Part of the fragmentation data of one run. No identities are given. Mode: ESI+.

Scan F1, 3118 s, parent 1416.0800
706.825|378
707.839|933
708.813|1000
709.785|485
710.776|59
720.864|56
721.817|131
722.828|158
723.835|77
890.874|43
891.929|74
892.969|44
1356.424|62
1357.481|22

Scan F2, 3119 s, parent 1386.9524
409.804|217
470.737|155
512.931|78
583.681|54
640.893|104
658.035|190
678.664|427
679.934|685
680.844|365
694.781|214
706.676|312
707.834|1000
708.863|653
709.779|144
730.740|329
731.863|277
733.183|174
760.677|234
763.708|47
804.875|258
828.125|88
890.812|131
892.074|155
905.877|56
979.016|89
1007.636|88
1019.727|61
1036.092|145
1076.517|93
1107.085|53
1139.073|76
1165.908|362
1327.178|357
1350.444|225
1360.990|77
1369.268|97

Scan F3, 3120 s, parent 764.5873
184.163|21
577.810|158
578.788|192
579.757|761
706.724|1000
746.719|26

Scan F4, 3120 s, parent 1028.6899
522.769|144
523.805|204
524.704|263
540.729|641
541.838|920
542.826|1000
543.925|77
627.786|32
685.829|21
703.068|61
703.920|160
704.824|259
865.249|137
866.083|272
866.967|824
889.209|25
889.983|39
914.878|24
916.062|31
916.992|29
973.516|35
1011.051|120

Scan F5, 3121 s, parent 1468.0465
703.486|28
706.727|733
707.805|528
708.793|215
709.776|71
710.821|50
711.651|32
720.836|140
721.955|49
723.727|26
724.797|21
738.952|55
757.951|49
758.835|177
760.236|250
760.872|511
761.884|444
762.852|1000
764.736|45
772.800|24
773.902|43
774.930|48
775.886|52
776.937|122
778.582|31
873.062|40
889.884|79
891.009|49
942.899|28
944.864|35
945.935|51
1050.986|21
1115.589|40
1409.463|48

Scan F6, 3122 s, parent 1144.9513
264.808|101
321.125|141
337.683|141
361.346|232
453.503|213
479.467|191
495.464|124
515.234|98
523.722|398
559.668|359
581.682|356
603.838|338
608.687|471
637.889|109
646.946|278
650.456|417
664.885|360
685.002|273
706.935|596
707.933|837
720.846|261
778.987|392
833.053|361
850.886|891
863.053|295
885.302|294
891.215|286
920.975|699
947.069|262
953.181|436
992.046|274
1033.214|1000
1084.170|735
1115.094|159
1127.195|517
1128.289|360

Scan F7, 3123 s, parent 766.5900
184.174|55
375.365|31
463.419|20
557.607|21
578.813|41
579.787|117
580.717|24
581.810|134
583.739|143
603.801|43
625.689|166
668.752|49
706.840|53
707.731|803
708.791|1000
709.900|49
748.879|132
749.850|114
750.870|21

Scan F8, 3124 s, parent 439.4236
115.139|1000
171.194|566
171.944|32
185.189|581
185.844|62
199.220|28
200.242|374
383.415|48

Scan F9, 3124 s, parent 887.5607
95.086|99
179.109|95
184.073|1000
214.927|91
269.226|99
283.015|71
287.237|219
338.854|112
341.304|282
343.709|92
347.961|79
394.243|97
495.916|98
528.986|82
549.773|75
682.096|82
738.740|91
744.454|90

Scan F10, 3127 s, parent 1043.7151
269.285|23
295.894|26
457.309|27
464.822|29
475.476|53
507.798|24
557.775|27
606.018|24
606.898|25
628.726|76
702.799|45
730.866|1000
757.531|22
759.857|23
788.864|25
791.055|35
793.852|21
797.807|43
811.299|30
812.903|31
890.029|24
897.111|39
913.031|24
931.031|40
932.144|137
962.916|65
970.128|22
984.071|32
998.350|68
1009.966|25
1012.181|92
1019.678|40
1025.903|76

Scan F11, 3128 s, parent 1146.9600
252.847|76
307.357|397
388.330|129
450.534|202
525.834|239
548.606|226
562.222|225
564.775|82
570.108|401
584.672|130
707.827|880
708.802|270
766.986|97
775.299|86
784.785|135
896.047|203
943.186|204
999.151|128
1003.113|296
1007.211|418
1008.270|1000
1015.486|330
1035.225|785
1042.592|86
1051.109|308
1070.284|177
1074.468|317
1083.511|90
1085.584|93
1088.146|292
1089.013|107
1097.251|291
1103.463|169
1107.087|137
1129.299|308
1130.150|206

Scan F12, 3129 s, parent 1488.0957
706.780|608
707.782|582
708.807|133
720.873|84
721.748|101
722.897|20
728.772|30
782.823|723
783.843|1000
784.873|215
796.871|104
797.891|152
889.967|34
890.858|34
966.017|28
966.977|70
1430.360|74
1431.529|40

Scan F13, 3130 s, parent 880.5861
440.474|276
441.768|148
468.701|210
517.659|170
528.567|172
539.841|264
543.322|167
561.743|185
590.871|263
597.866|170
601.864|1000
603.811|413
604.987|234
619.962|191
620.727|300
630.979|176
649.119|155
659.957|199
669.865|226
706.862|197
725.130|241
748.859|179
769.070|150
804.212|157
820.164|198
820.978|718
822.905|351
845.212|160
845.920|211
848.956|156
852.027|211
855.446|178
859.717|177
862.115|221
862.984|997
865.936|220

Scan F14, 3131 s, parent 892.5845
294.360|190
503.836|153
521.790|111
551.954|158
573.958|130
577.796|105
583.732|240
587.835|395
599.736|196
601.765|156
603.993|182
631.853|150
639.845|153
662.788|126
663.832|119
708.777|152
709.900|212
721.010|172
724.801|290
740.877|222
778.804|110
781.032|110
792.089|100
830.167|187
835.057|279
835.889|223
839.056|107
840.835|128
844.493|104
848.969|239
850.364|118
853.703|323
860.878|248
874.910|1000
875.951|369
876.997|158

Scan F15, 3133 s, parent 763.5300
184.073|1000
185.076|140
578.520|186
665.454|23

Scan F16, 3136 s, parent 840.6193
184.069|432
280.207|48
457.409|38
478.534|50
544.271|36
578.789|100
585.911|60
603.728|73
604.826|42
613.671|42
614.785|38
646.710|49
653.890|148
654.835|151
655.768|1000
685.818|69
686.848|37
706.698|59
707.863|108
708.736|192
709.762|435
712.793|37
726.766|53
727.943|88
728.818|127
731.931|39
743.011|52
764.914|52
780.900|50
782.844|270
784.888|36
795.680|47
805.019|51
808.851|39
822.896|478
824.031|43

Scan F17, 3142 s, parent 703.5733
184.144|1000
562.721|28
685.772|174

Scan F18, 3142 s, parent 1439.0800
706.802|988
707.804|360
708.788|38
720.815|138
721.818|54
730.843|26
732.093|108
732.834|1000
733.824|365
746.830|149
747.825|53
889.879|56
890.902|25
915.883|73
916.880|26
1379.379|51
1380.523|41

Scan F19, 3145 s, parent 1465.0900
706.766|126
707.788|193
708.773|125
721.850|33
732.143|75
732.833|1000
733.802|348
734.686|26
746.836|146
747.821|53
756.861|105
757.823|273
758.808|187
759.853|33
771.898|31
772.849|34
915.912|47
916.948|26
1405.544|48
1406.482|27

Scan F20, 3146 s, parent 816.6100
184.055|964
478.424|20
561.784|64
603.831|35
629.692|99
630.751|177
631.752|1000
632.812|22
675.748|42
718.821|21
731.691|170
756.924|21
758.828|54
798.787|183

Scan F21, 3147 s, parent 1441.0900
706.796|553
707.757|869
708.746|594
709.742|88
720.796|84
721.777|145
722.815|91
732.789|597
733.778|1000
734.772|716
735.735|115
746.730|70
747.805|142
748.812|108
889.910|27
890.918|68
891.883|40
915.958|25
916.899|56
917.903|58
1381.480|101
1382.381|29

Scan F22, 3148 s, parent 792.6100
100.102|34
106.873|27
109.101|34
128.068|29
154.126|25
155.009|65
162.153|42
167.072|31
171.923|32
184.073|1000
185.077|165
186.077|50
197.096|26
232.034|84
233.067|126
251.061|29
272.026|34
285.270|27
313.843|30
339.952|33
354.129|25
480.987|31
484.693|31
515.201|30
609.472|40
652.039|30
788.313|27

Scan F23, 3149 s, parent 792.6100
184.155|250
232.121|54
461.461|38
502.726|36
509.557|66
522.664|91
547.791|62
551.726|39
560.530|47
573.759|40
594.679|50
603.895|72
604.766|89
605.878|585
606.776|290
607.785|1000
609.639|143
620.948|41
633.092|36
634.756|52
651.805|133
687.742|39
694.905|46
705.931|62
706.825|90
708.003|130
732.923|48
733.823|280
734.836|249
746.875|38
749.790|36
756.749|44
757.978|82
758.877|63
774.920|668
775.943|72

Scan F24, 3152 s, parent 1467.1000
732.815|569
733.808|1000
734.762|664
735.750|101
746.796|66
747.800|148
748.792|90
915.859|25
916.870|53
917.864|53
1407.476|52

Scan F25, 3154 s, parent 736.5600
125.000|24
184.073|1000
185.077|414
186.077|442
187.081|109
736.569|26

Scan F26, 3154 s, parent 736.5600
184.136|1000
185.130|528
186.133|442
187.050|179
188.067|43
595.734|98
624.784|21
677.790|26
693.656|88
718.802|33

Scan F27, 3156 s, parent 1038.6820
418.351|41
430.513|34
435.708|39
436.481|83
452.478|34
479.100|67
480.385|38
516.751|79
534.771|178
552.802|104
561.782|45
606.332|67
653.897|41
697.041|68
740.821|49
755.914|41
783.945|61
810.028|37
811.934|69
815.045|34
839.931|33
859.034|67
877.111|88
883.910|52
918.725|57
925.990|40
927.177|96
937.162|47
967.265|34
980.088|49
1003.087|47
1004.057|35
1005.828|83
1007.032|802
1021.074|1000
1022.007|57

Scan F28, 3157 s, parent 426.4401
102.089|223
125.094|243
162.838|128
189.022|158
301.206|125
307.383|151
328.651|1000
336.371|128
341.711|435
365.217|138
366.443|741
367.415|591
368.847|158
372.787|179
380.663|186
384.803|539
396.678|700

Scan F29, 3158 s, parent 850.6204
117.138|393
118.142|55
136.829|21
141.940|23
143.909|21
164.161|24
184.073|1000
185.077|110
227.199|52
290.078|467
293.946|21
338.012|23
338.928|27
354.075|23
402.668|27
424.692|21
472.726|21
537.271|21
623.542|22
812.465|21

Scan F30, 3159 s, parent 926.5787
368.297|20
599.747|171
615.844|20
725.793|23
726.838|121
732.783|1000
733.691|23
740.748|606
741.746|105
756.758|77
813.950|20
868.856|28
909.029|66

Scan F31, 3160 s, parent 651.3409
184.150|64
322.172|403
539.618|37
591.745|34
593.644|82
594.609|248
595.586|254
605.507|22
632.878|130
634.344|1000

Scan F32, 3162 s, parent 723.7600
184.105|870
185.136|262
284.792|61
337.401|64
371.393|59
412.916|49
467.746|60
491.717|44
537.734|44
538.667|48
540.660|63
555.704|49
582.733|124
585.832|57
599.832|44
611.575|86
621.779|114
625.843|214
635.629|66
641.760|56
649.121|62
649.750|180
660.799|107
662.973|67
663.842|92
664.752|75
665.801|116
666.988|184
667.647|419
677.662|73
678.768|452
680.686|44
681.913|91
687.955|63
705.815|1000
706.805|533

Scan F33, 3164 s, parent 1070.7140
566.814|143
584.741|1000
746.714|207
756.919|54
908.040|97
908.952|367
913.003|25
958.075|27
1053.157|42

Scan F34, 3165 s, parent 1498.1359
732.746|654
733.722|42
746.778|134
764.974|26
766.200|86
766.842|1000
767.727|31
780.878|90
857.143|23
915.848|94
950.031|36
1131.754|36
1439.422|43

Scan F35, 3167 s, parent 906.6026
253.294|164
287.201|86
357.313|125
429.246|78
504.525|129
568.332|96
588.697|104
590.574|82
594.326|74
601.825|100
613.654|192
624.761|91
627.914|116
654.799|118
662.845|104
734.968|79
754.885|134
762.009|206
765.297|154
774.031|127
808.843|87
815.869|81
830.897|120
842.877|74
844.022|85
845.675|97
846.789|393
847.729|81
865.622|102
870.829|77
872.139|101
874.990|184
877.125|85
887.994|377
888.937|1000
889.890|161

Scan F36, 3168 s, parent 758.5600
184.115|1000
185.087|241
186.128|69
281.182|22
503.361|26
697.626|24
698.740|124
699.667|63

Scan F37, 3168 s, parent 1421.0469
688.833|36
689.886|50
690.760|1000
691.800|22
704.765|115
716.896|21
732.775|760
733.758|44
746.785|140
873.917|40
915.909|107
1363.428|52

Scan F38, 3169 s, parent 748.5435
184.191|1000
198.200|188
199.094|44
547.809|21
548.843|31
563.819|34
564.786|78
565.781|66
607.813|72
661.662|24
688.739|304
689.766|311
730.120|77
730.854|564
731.824|39

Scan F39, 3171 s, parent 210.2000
113.154|23
138.145|1000

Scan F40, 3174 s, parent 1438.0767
705.878|50
706.793|1000
720.814|118
732.810|934
733.763|58
746.849|109
889.994|59
915.967|80
1379.431|64

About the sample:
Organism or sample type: Homo sapiens
Mass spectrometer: LTQ Orbitrap Velos
Treatment: mock infection
Method: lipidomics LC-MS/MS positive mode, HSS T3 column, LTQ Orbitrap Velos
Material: primary human airway epithelial cells
Time: 12 h
Study: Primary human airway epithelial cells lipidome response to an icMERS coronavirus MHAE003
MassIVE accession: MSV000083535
